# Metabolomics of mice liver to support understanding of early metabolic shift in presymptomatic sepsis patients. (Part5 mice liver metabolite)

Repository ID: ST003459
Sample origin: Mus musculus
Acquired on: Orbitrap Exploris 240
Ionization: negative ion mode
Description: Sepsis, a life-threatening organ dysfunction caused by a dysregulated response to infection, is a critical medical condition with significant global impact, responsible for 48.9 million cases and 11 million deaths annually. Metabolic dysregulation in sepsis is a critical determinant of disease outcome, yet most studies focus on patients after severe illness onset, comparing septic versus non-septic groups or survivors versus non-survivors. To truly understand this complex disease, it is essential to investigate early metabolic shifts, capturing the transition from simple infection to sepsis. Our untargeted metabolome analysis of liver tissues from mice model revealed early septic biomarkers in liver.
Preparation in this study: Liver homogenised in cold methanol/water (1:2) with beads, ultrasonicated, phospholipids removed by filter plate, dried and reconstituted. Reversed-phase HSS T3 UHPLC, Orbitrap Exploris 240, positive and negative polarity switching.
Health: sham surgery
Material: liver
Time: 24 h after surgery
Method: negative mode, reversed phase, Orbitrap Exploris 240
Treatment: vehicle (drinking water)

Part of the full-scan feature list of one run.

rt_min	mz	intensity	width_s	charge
1.16	231.932	1.5e7	7	-
1.16	187.942	1.2e7	7	-
1.16	232.931	1.6e6	7	1
1.16	188.941	1.2e6	7	1
1.16	157.931	8.1e5	6	-
1.16	229.937	7.8e5	7	-
1.16	229.012	7.3e5	3	-
1.16	191.020	6.9e5	5	1
1.16	185.947	6.9e5	5	-
1.16	214.049	5.4e5	3	-
1.16	175.942	4.7e5	4	-
1.16	233.930	3.9e5	7	-
1.16	186.934	3.6e5	8	-
1.16	189.940	3.2e5	5	-
1.16	141.936	3.0e5	7	-
1.17	324.094	1.1e6	3	1
1.17	145.931	4.2e5	5	-
1.17	558.065	3.5e5	7	1
1.17	170.833	2.8e5	3	1
1.18	195.051	2.5e7	3	1
1.18	145.062	3.1e6	3	1
1.18	177.041	4.9e5	3	-
1.18	391.109	3.3e5	2	-
1.20	118.051	1.3e6	3	-
1.20	74.025	2.5e5	3	-
1.21	68.996	7.6e5	5	-
1.21	175.073	2.6e5	3	-
1.21	173.105	2.2e5	3	-
1.22	165.041	6.5e6	3	1
1.22	245.043	6.8e5	3	1
1.22	302.101	4.5e5	3	1
1.22	151.077	4.2e5	3	-
1.22	101.024	3.4e5	4	-
1.22	128.035	3.2e5	2	-
1.22	119.035	2.6e5	2	1
1.22	129.019	2.4e5	8	-
1.22	124.991	2.3e5	3	-
1.22	242.080	2.3e5	3	-
1.23	146.046	5.4e6	3	1
1.23	367.105	2.2e6	3	1
